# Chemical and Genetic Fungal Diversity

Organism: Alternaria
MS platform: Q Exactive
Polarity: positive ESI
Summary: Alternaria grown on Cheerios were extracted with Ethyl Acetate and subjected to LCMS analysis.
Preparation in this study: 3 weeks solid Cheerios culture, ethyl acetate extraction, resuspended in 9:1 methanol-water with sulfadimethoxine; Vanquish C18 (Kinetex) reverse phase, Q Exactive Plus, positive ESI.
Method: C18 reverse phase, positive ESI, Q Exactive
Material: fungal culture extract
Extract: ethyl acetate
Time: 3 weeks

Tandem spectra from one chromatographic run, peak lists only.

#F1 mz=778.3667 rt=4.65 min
{"peak_mz": [270.042, 288.052, 336.003, 348.137, 362.193, 392.065, 393.068, 423.133, 424.140, 439.230, 448.128, 449.133, 463.164, 545.242],
 "intensity": [7, 7, 14, 9, 15, 100, 11, 30, 27, 18, 91, 16, 23, 18]}

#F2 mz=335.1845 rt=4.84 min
{"peak_mz": [95.049, 123.044, 149.059, 155.070, 161.096, 163.111, 181.122, 187.075, 257.080, 257.153, 267.137, 285.148, 317.174, 335.182],
 "intensity": [61, 88, 54, 41, 43, 100, 59, 50, 60, 46, 60, 62, 55, 92]}

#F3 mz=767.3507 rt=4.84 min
{"peak_mz": [168.101, 169.105, 175.075, 342.169, 343.172, 384.179],
 "intensity": [100, 5, 7, 27, 3, 17]}

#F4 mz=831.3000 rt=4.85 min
{"peak_mz": [336.003, 341.161, 345.016, 374.055, 392.065, 393.068, 448.128, 449.131],
 "intensity": [13, 4, 5, 4, 88, 11, 100, 16]}

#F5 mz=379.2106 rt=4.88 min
{"peak_mz": [87.044, 115.039, 119.085, 133.101, 147.117, 159.116, 221.153, 229.158, 297.184, 315.195, 325.179, 343.189, 361.199, 379.208],
 "intensity": [68, 35, 74, 35, 36, 36, 62, 54, 36, 38, 37, 66, 57, 100]}

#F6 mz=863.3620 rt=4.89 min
{"peak_mz": [336.003, 345.016, 392.065, 393.068, 394.044, 425.127, 448.128, 449.132, 469.153, 576.226, 604.221, 622.232, 623.235, 666.258],
 "intensity": [14, 5, 99, 9, 5, 6, 100, 12, 13, 12, 16, 17, 5, 15]}

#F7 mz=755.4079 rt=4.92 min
{"peak_mz": [168.102, 169.105, 175.075, 245.047, 276.120, 342.169, 343.172, 384.180, 385.184],
 "intensity": [100, 6, 7, 4, 4, 33, 4, 23, 4]}

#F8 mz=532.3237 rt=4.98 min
{"peak_mz": [187.075, 220.094, 221.097, 311.160, 317.208, 335.219, 336.222, 454.292, 514.316, 532.326],
 "intensity": [3, 80, 5, 3, 4, 100, 11, 3, 6, 19]}

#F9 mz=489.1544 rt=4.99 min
{"peak_mz": [149.059, 278.982, 334.995, 336.003, 345.016, 350.055, 374.055, 391.057, 392.065, 393.068, 448.128, 449.131],
 "intensity": [4, 4, 3, 21, 10, 4, 5, 3, 100, 12, 76, 12]}

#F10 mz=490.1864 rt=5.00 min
{"peak_mz": [149.059, 167.070, 187.075, 266.081, 279.101, 336.003, 337.006, 345.016, 392.065, 393.068, 394.070, 448.128, 449.131, 450.133],
 "intensity": [20, 22, 11, 14, 16, 24, 13, 10, 100, 85, 9, 57, 77, 9]}

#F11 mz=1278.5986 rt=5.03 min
{"peak_mz": [336.003, 392.065, 393.068, 425.127, 448.128, 449.132, 469.153, 561.211, 576.227, 604.221, 622.231, 623.235, 666.258, 667.260],
 "intensity": [9, 86, 8, 7, 100, 9, 16, 6, 14, 20, 36, 6, 44, 7]}

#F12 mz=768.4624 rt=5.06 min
{"peak_mz": [168.102, 353.229, 394.198, 438.224, 439.227],
 "intensity": [9, 6, 13, 100, 16]}

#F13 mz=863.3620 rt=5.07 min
{"peak_mz": [336.003, 345.016, 392.065, 393.068, 394.044, 425.127, 448.128, 449.132, 469.153, 576.227, 604.222, 622.231, 623.236, 666.258],
 "intensity": [12, 5, 92, 9, 5, 6, 100, 12, 14, 11, 17, 20, 5, 17]}

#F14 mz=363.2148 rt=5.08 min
{"peak_mz": [81.070, 105.070, 109.101, 119.085, 121.101, 145.101, 147.117, 159.117, 187.148, 189.164, 191.179, 327.194, 345.205, 363.214],
 "intensity": [7, 13, 11, 10, 8, 9, 26, 9, 16, 16, 8, 8, 14, 100]}

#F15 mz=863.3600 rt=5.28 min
{"peak_mz": [392.065, 394.043, 395.051, 406.081, 425.127, 426.134, 438.224, 448.132, 469.153, 549.218, 604.221, 622.231, 666.258, 667.261],
 "intensity": [22, 11, 10, 8, 18, 8, 32, 13, 51, 8, 24, 9, 100, 24]}

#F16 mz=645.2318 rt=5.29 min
{"peak_mz": [336.003, 345.016, 374.055, 392.065, 393.068, 448.128, 449.131],
 "intensity": [15, 6, 5, 92, 10, 100, 13]}

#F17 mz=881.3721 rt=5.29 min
{"peak_mz": [336.003, 392.065, 393.068, 448.128, 449.131, 535.187, 549.207, 577.234, 578.241, 593.193, 622.231, 623.234, 640.242, 684.267],
 "intensity": [14, 100, 10, 80, 9, 10, 11, 10, 11, 12, 97, 18, 10, 22]}

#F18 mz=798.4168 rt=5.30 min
{"peak_mz": [383.182, 394.198, 438.224, 439.227],
 "intensity": [8, 17, 100, 15]}

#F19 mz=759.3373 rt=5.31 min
{"peak_mz": [259.100, 277.110, 295.121, 300.126, 353.141, 392.065, 399.147, 417.157, 418.161, 435.168, 440.173, 445.069, 448.128, 759.338],
 "intensity": [16, 41, 13, 7, 6, 10, 34, 100, 13, 6, 21, 5, 9, 60]}

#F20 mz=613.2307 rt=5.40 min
{"peak_mz": [274.064, 276.080, 294.090, 307.013, 335.008, 352.111, 363.075, 391.070, 392.076, 398.116, 416.127, 417.131, 473.184, 613.231],
 "intensity": [11, 19, 12, 72, 40, 10, 17, 100, 24, 35, 57, 11, 35, 85]}

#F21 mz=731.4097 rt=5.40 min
{"peak_mz": [163.036, 229.156, 245.151, 369.203, 370.206, 385.197, 386.201],
 "intensity": [14, 18, 25, 66, 9, 100, 14]}

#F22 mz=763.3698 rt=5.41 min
{"peak_mz": [261.115, 277.087, 279.126, 297.137, 302.142, 309.078, 385.198, 401.163, 417.134, 419.173, 420.175, 435.145, 442.189, 763.367],
 "intensity": [9, 13, 86, 31, 12, 13, 9, 42, 26, 100, 14, 9, 25, 66]}

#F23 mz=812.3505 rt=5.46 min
{"peak_mz": [325.060, 336.003, 375.075, 376.082, 392.066, 393.083, 422.089, 447.095, 448.129, 449.131, 465.107, 466.110, 482.161, 528.167],
 "intensity": [21, 13, 11, 22, 100, 22, 76, 26, 90, 13, 70, 10, 10, 14]}

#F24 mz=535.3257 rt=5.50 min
{"peak_mz": [67.054, 85.065, 95.049, 95.085, 113.059, 113.096, 184.073, 253.195, 271.205, 283.241, 413.304, 459.273, 517.315, 535.332],
 "intensity": [30, 68, 27, 43, 70, 32, 35, 47, 46, 79, 47, 37, 100, 79]}

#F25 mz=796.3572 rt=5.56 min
{"peak_mz": [307.013, 335.008, 363.075, 384.137, 391.070, 392.070, 399.225, 420.215, 432.097, 448.127, 459.205, 581.242, 599.253, 600.256],
 "intensity": [34, 23, 12, 10, 77, 49, 12, 12, 13, 31, 12, 11, 100, 27]}

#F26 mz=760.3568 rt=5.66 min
{"peak_mz": [60.045, 270.042, 288.052, 316.284, 317.287, 336.003, 392.066, 393.069, 399.213, 423.133, 424.140, 425.144, 448.128, 449.132],
 "intensity": [19, 14, 17, 27, 9, 13, 100, 13, 6, 32, 65, 10, 94, 16]}

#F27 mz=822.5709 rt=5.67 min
{"peak_mz": [60.045, 95.085, 280.263, 298.273, 316.284, 317.287],
 "intensity": [47, 3, 12, 14, 100, 14]}

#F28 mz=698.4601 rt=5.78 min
{"peak_mz": [81.070, 95.085, 119.085, 224.237, 284.258, 285.261, 537.303],
 "intensity": [3, 4, 5, 15, 100, 11, 7]}

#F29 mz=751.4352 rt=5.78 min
{"peak_mz": [60.045, 280.263, 318.300, 335.219, 437.193, 438.196, 439.198, 440.199],
 "intensity": [5, 9, 8, 7, 100, 77, 23, 4]}

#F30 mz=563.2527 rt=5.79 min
{"peak_mz": [212.971, 230.982, 245.047, 270.042, 287.044, 288.052, 293.057, 361.133, 388.119, 405.122, 406.130, 423.133, 424.141, 425.144],
 "intensity": [7, 7, 8, 42, 6, 53, 10, 6, 4, 5, 4, 17, 100, 11]}

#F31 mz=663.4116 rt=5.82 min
{"peak_mz": [213.079, 229.074, 231.090, 243.090, 247.085, 252.090, 318.299, 333.173, 351.183, 352.187, 369.194, 370.197, 392.210, 663.413],
 "intensity": [26, 87, 21, 16, 41, 19, 15, 19, 89, 10, 100, 10, 44, 60]}

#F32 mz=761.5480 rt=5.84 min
{"peak_mz": [60.045, 282.279, 300.289, 318.299, 319.303],
 "intensity": [51, 16, 19, 100, 12]}

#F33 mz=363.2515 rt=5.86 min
{"peak_mz": [81.070, 95.049, 95.085, 107.085, 109.101, 123.044, 155.070, 189.164, 209.190, 235.132, 313.215, 345.205, 345.243, 363.256],
 "intensity": [53, 58, 41, 26, 46, 87, 37, 23, 26, 34, 32, 38, 23, 100]}

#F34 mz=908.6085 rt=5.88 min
{"peak_mz": [282.279, 300.289, 318.299, 319.303],
 "intensity": [16, 18, 100, 11]}

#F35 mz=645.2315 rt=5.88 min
{"peak_mz": [315.193, 316.195, 333.203, 334.206, 335.215, 336.003, 345.016, 374.055, 392.065, 393.068, 448.128, 449.131],
 "intensity": [4, 4, 28, 26, 6, 17, 7, 5, 100, 9, 99, 12]}

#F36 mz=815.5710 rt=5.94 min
{"peak_mz": [60.045, 282.278, 300.289, 318.299, 319.303, 340.226, 498.284],
 "intensity": [53, 15, 19, 100, 12, 5, 10]}

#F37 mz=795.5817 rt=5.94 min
{"peak_mz": [60.045, 282.278, 300.289, 306.278, 318.299, 319.303],
 "intensity": [49, 15, 18, 17, 100, 12]}

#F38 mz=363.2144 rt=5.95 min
{"peak_mz": [81.070, 95.085, 107.085, 109.101, 119.085, 123.044, 145.101, 159.116, 187.148, 189.163, 201.163, 327.194, 345.205, 363.214],
 "intensity": [9, 9, 7, 14, 8, 10, 9, 7, 16, 15, 8, 10, 23, 100]}

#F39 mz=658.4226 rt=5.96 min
{"peak_mz": [60.045, 60.081, 127.032, 185.098, 186.106, 230.095, 231.098, 318.299, 560.402, 563.392, 578.412, 579.415, 614.433, 622.401],
 "intensity": [4, 16, 28, 27, 59, 100, 5, 5, 5, 3, 30, 7, 8, 9]}

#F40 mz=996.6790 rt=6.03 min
{"peak_mz": [72.044, 282.278, 300.289, 318.299, 319.303],
 "intensity": [8, 16, 18, 100, 8]}

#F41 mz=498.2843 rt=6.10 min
{"peak_mz": [81.070, 95.085, 123.044, 147.117, 156.102, 159.116, 185.132, 219.101, 234.149, 260.164, 337.273, 340.226, 480.275, 498.287],
 "intensity": [28, 33, 22, 25, 35, 23, 28, 26, 22, 43, 24, 100, 22, 84]}

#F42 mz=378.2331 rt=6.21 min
{"peak_mz": [317.208, 318.211, 359.305, 360.308, 378.232],
 "intensity": [73, 25, 9, 3, 100]}

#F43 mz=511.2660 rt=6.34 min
{"peak_mz": [315.192, 333.203, 334.206, 338.276],
 "intensity": [16, 100, 11, 4]}

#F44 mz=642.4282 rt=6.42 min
{"peak_mz": [60.081, 127.032, 185.098, 186.106, 230.095, 231.098, 598.439],
 "intensity": [13, 26, 8, 54, 100, 5, 5]}

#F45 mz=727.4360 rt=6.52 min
{"peak_mz": [137.060, 293.211, 315.192, 316.196, 375.213, 376.216],
 "intensity": [4, 4, 54, 6, 100, 13]}

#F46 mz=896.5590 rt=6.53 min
{"peak_mz": [69.070, 81.070, 83.085, 86.096, 95.085, 146.981, 188.008, 339.288, 340.292, 361.270, 485.263, 486.266, 544.337, 545.340],
 "intensity": [4, 3, 4, 29, 4, 100, 3, 38, 5, 3, 62, 8, 96, 15]}

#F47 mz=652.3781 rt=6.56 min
{"peak_mz": [69.070, 127.032, 185.098, 186.106, 309.205, 423.288, 455.261, 531.303, 549.314, 575.291, 590.376, 608.387, 609.389, 652.374],
 "intensity": [7, 50, 37, 38, 7, 8, 7, 10, 11, 5, 8, 100, 24, 8]}

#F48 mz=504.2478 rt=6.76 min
{"peak_mz": [135.043, 150.065, 212.045, 315.192, 316.195, 468.271, 469.274, 504.248],
 "intensity": [3, 3, 3, 40, 4, 75, 11, 100]}

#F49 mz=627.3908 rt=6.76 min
{"peak_mz": [187.075, 333.173, 334.176, 351.183, 352.187, 369.194, 374.199, 375.202, 627.391],
 "intensity": [3, 55, 6, 100, 10, 25, 31, 4, 51]}

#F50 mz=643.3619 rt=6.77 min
{"peak_mz": [283.114, 329.118, 331.135, 347.127, 348.146, 349.145, 350.149, 366.159, 367.156, 368.159, 390.172, 391.174, 643.362],
 "intensity": [6, 3, 7, 4, 4, 91, 12, 4, 100, 11, 55, 8, 46]}

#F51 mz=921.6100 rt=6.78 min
{"peak_mz": [333.172, 334.176, 351.183, 352.186, 369.194, 374.199, 375.202, 392.210, 627.391, 628.394],
 "intensity": [36, 3, 88, 9, 26, 29, 4, 3, 100, 21]}

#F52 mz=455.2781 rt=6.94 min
{"peak_mz": [69.070, 81.070, 83.085, 95.085, 99.080, 107.085, 109.101, 111.080, 121.101, 123.117, 163.148, 409.272, 437.260, 455.272],
 "intensity": [87, 53, 55, 51, 34, 55, 37, 39, 43, 33, 54, 30, 31, 100]}

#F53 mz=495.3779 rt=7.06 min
{"peak_mz": [60.045, 67.054, 69.070, 81.070, 95.085, 184.169, 198.112, 220.094, 239.139, 280.263, 298.273, 317.208, 340.284, 495.382],
 "intensity": [100, 5, 6, 9, 8, 12, 11, 24, 6, 18, 18, 9, 8, 65]}

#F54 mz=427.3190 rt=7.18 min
{"peak_mz": [69.070, 71.049, 81.070, 83.085, 95.085, 107.085, 109.101, 123.117, 133.101, 147.116, 191.106, 267.174, 409.312, 427.323],
 "intensity": [35, 100, 12, 15, 17, 13, 11, 16, 16, 11, 12, 16, 21, 60]}

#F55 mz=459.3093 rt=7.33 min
{"peak_mz": [69.070, 81.070, 83.085, 93.070, 95.085, 107.085, 109.101, 121.101, 201.163, 271.169, 315.229, 400.285, 441.299, 459.304],
 "intensity": [59, 22, 27, 14, 21, 18, 15, 14, 15, 24, 14, 24, 18, 100]}

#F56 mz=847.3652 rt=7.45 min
{"peak_mz": [175.148, 201.163, 336.003, 345.016, 392.065, 393.068, 432.096, 448.128, 449.133, 476.123, 477.126, 487.115, 606.237, 650.262],
 "intensity": [6, 15, 15, 6, 100, 12, 18, 88, 16, 31, 5, 5, 14, 8]}

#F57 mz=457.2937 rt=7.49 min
{"peak_mz": [69.070, 81.070, 83.085, 95.085, 107.085, 121.101, 135.117, 137.132, 163.075, 163.148, 181.158, 189.091, 439.279, 457.291],
 "intensity": [37, 30, 25, 31, 40, 35, 24, 87, 55, 43, 31, 57, 24, 100]}

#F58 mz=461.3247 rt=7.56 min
{"peak_mz": [57.070, 69.070, 70.073, 81.070, 83.085, 95.085, 125.132, 127.075, 143.070, 149.132, 315.231, 316.234, 425.303, 461.319],
 "intensity": [21, 100, 12, 17, 32, 16, 21, 10, 13, 10, 25, 29, 23, 63]}

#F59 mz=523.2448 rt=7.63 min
{"peak_mz": [132.044, 133.048, 150.055, 151.058, 170.154, 345.279, 523.245],
 "intensity": [45, 4, 100, 9, 15, 3, 64]}

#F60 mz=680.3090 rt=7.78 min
{"peak_mz": [336.076, 364.071, 412.156, 421.141, 438.143, 440.188, 442.203, 448.127, 465.131, 466.134, 609.260, 610.263, 637.292, 680.308],
 "intensity": [11, 15, 36, 14, 27, 13, 10, 11, 100, 13, 89, 20, 28, 43]}
